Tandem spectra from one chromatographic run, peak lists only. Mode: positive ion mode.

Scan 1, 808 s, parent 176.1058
high (above 40% of base peak): [135.0792,176.1057]
mid (10-40%): [94.0531,134.0715]
low (below 10%): [82.0532,93.0453,95.0609,108.0686,109.0401,130.0864,136.0744,153.0897]

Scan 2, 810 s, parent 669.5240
high (above 40% of base peak): [339.2284,507.4164,669.5237]
mid (10-40%): [229.0016]
low (below 10%): [213.0068,214.9859,329.1165,399.1938,415.2260,567.3810,583.4139,601.4867,651.5137,653.4926]

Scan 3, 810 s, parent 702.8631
high (above 40% of base peak): [158.9641,226.9515]
mid (10-40%): [90.9772,362.9263]
low (below 10%): [294.9389,430.9133]

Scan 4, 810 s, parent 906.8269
high (above 40% of base peak): [158.9641,226.9515]
mid (10-40%): [90.9772,362.9263,430.9138]
low (below 10%): [294.9387,498.9008]

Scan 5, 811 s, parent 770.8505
high (above 40% of base peak): [158.9641,226.9516]
mid (10-40%): [90.9772,362.9261,430.9138]
low (below 10%): [294.9386]

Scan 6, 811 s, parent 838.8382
high (above 40% of base peak): [158.9641,226.9515]
mid (10-40%): [90.9772,362.9262,430.9141]
low (below 10%): [294.9389,498.9020]

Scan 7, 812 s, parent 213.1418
high (above 40% of base peak): [213.1418]
mid (10-40%): [129.0481,145.0429,195.1313]
low (below 10%): [113.0168,127.9531,131.0273,147.0222,148.9270,162.9925,171.9426,179.0999,190.0037,197.1106]

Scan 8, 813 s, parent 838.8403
high (above 40% of base peak): [158.9642,226.9515]
mid (10-40%): [90.9772,362.9262,430.9139]
low (below 10%): [294.9391]

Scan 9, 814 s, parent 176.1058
high (above 40% of base peak): [134.0714,135.0792,176.1057]
mid (10-40%): [94.0531]
low (below 10%): [82.0532,93.0452,95.0609,108.0687,109.0400,130.0865,136.0745,153.0897]

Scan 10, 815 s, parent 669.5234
high (above 40% of base peak): [339.2283,507.4163,669.5237]
mid (10-40%): [229.0015]
low (below 10%): [213.0064,214.9858,247.0113,399.1960,415.2262,567.3824,583.4136,601.4877,651.5128,653.4916]

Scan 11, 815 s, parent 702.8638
high (above 40% of base peak): [158.9642,226.9516]
mid (10-40%): [90.9772,362.9264]
low (below 10%): [294.9388,430.9127]

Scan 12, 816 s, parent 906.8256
high (above 40% of base peak): [158.9641,226.9516]
mid (10-40%): [90.9772,362.9264,430.9140]
low (below 10%): [294.9399]

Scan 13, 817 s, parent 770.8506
high (above 40% of base peak): [158.9641,226.9515]
mid (10-40%): [90.9772,362.9263,430.9137]
low (below 10%): [294.9385]

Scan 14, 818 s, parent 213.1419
high (above 40% of base peak): [213.1419]
mid (10-40%): [129.0481,145.0429,190.0036,195.1314]
low (below 10%): [88.0761,113.0170,127.9534,131.0274,147.0220,148.9774,179.1000,195.0946,197.1106]

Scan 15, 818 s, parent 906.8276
high (above 40% of base peak): [158.9641,226.9515]
mid (10-40%): [90.9772,362.9264,430.9142]
low (below 10%): [294.9386,498.9005]

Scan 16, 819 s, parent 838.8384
high (above 40% of base peak): [158.9642,226.9516]
mid (10-40%): [90.9772,362.9263,430.9141]
low (below 10%): [294.9389]

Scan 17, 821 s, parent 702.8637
high (above 40% of base peak): [158.9642,226.9516]
mid (10-40%): [90.9772,362.9265]
low (below 10%): [294.9389,430.9134,661.3878]

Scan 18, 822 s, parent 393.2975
high (above 40% of base peak): [393.2972]
mid (10-40%): [80.9485]
low (below 10%): [82.9457,90.9774,120.9872,158.9641,216.9223,251.9258,270.0610,274.9425,281.1737,293.0572,311.0876,352.1042]

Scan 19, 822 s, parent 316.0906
high (above 40% of base peak): [293.0741]
mid (10-40%): [148.9772,275.0633,316.0902]
low (below 10%): [80.9485,130.9665,172.9691,208.9803,222.9958,224.9752,228.9096,292.9548]

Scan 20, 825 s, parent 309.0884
high (above 40% of base peak): [113.9643,257.8763,262.8805,268.0620]
mid (10-40%): [131.9749,141.0664,141.9586,159.9693,220.8864,227.0348,244.8706,248.8792,285.8717,285.8980]

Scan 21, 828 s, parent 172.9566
high (above 40% of base peak): [122.0195,149.9405,150.0143]
mid (10-40%): [90.9038,131.9300,132.0037]
low (below 10%): [99.0037,113.9641,130.9665,145.0352,148.9771,149.9805,167.9509,172.9567]

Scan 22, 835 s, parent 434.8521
high (above 40% of base peak): [90.9772,220.9346]
mid (10-40%): [288.9217]
low (below 10%): [313.7982]

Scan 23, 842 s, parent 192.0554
high (above 40% of base peak): [151.0292,169.0397]
mid (10-40%): [123.9646,149.0136,167.0241]
low (below 10%): [87.0923,128.0194,166.9877,179.0353,192.0546]

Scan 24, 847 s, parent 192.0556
high (above 40% of base peak): [151.0292,169.0398]
mid (10-40%): [123.9646,149.0136,167.0241]
low (below 10%): [87.0922,128.0195,146.9802,179.0352,192.0543]

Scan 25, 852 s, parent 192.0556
high (above 40% of base peak): [151.0293,169.0398]
mid (10-40%): [123.9647,149.0137,167.0242]
low (below 10%): [87.0922,128.0197,153.0086,179.0353,192.0543]

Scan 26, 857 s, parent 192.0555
high (above 40% of base peak): [151.0292,169.0397]
mid (10-40%): [123.9647,149.0136,167.0241]
low (below 10%): [87.0922,128.0196,146.9804,153.0083,179.0354]

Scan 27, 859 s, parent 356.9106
high (above 40% of base peak): [90.9772,220.9347]
mid (10-40%): [288.9220]
low (below 10%): [80.9485,217.0296,287.8857,313.7871,313.8183]

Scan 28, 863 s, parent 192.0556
high (above 40% of base peak): [151.0292,169.0398]
mid (10-40%): [123.9645,149.0138,167.0241]
low (below 10%): [87.0921,128.0193,134.9978,153.0084,179.0353]

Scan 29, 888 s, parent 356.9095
high (above 40% of base peak): [90.9773,220.9348]
mid (10-40%): [288.9222]

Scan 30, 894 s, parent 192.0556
high (above 40% of base peak): [151.0293,169.0398]
mid (10-40%): [123.9646,149.0136,167.0242]
low (below 10%): [87.0923,105.9636,128.0197,146.9805,149.9979,153.0083,177.0192,179.0352]

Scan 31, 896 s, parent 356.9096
high (above 40% of base peak): [90.9772,220.9347]
mid (10-40%): [288.9220]
low (below 10%): [287.8854]

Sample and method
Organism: Mus musculus
Mass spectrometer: Q Exactive
Preparation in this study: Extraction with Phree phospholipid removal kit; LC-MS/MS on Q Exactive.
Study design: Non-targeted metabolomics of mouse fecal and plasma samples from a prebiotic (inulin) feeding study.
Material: plasma
Extract: Phree phospholipid removal kit
Treatment: inulin prebiotic
Data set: Plasma and Fecal Samples
Keywords: metabolomics, plasma
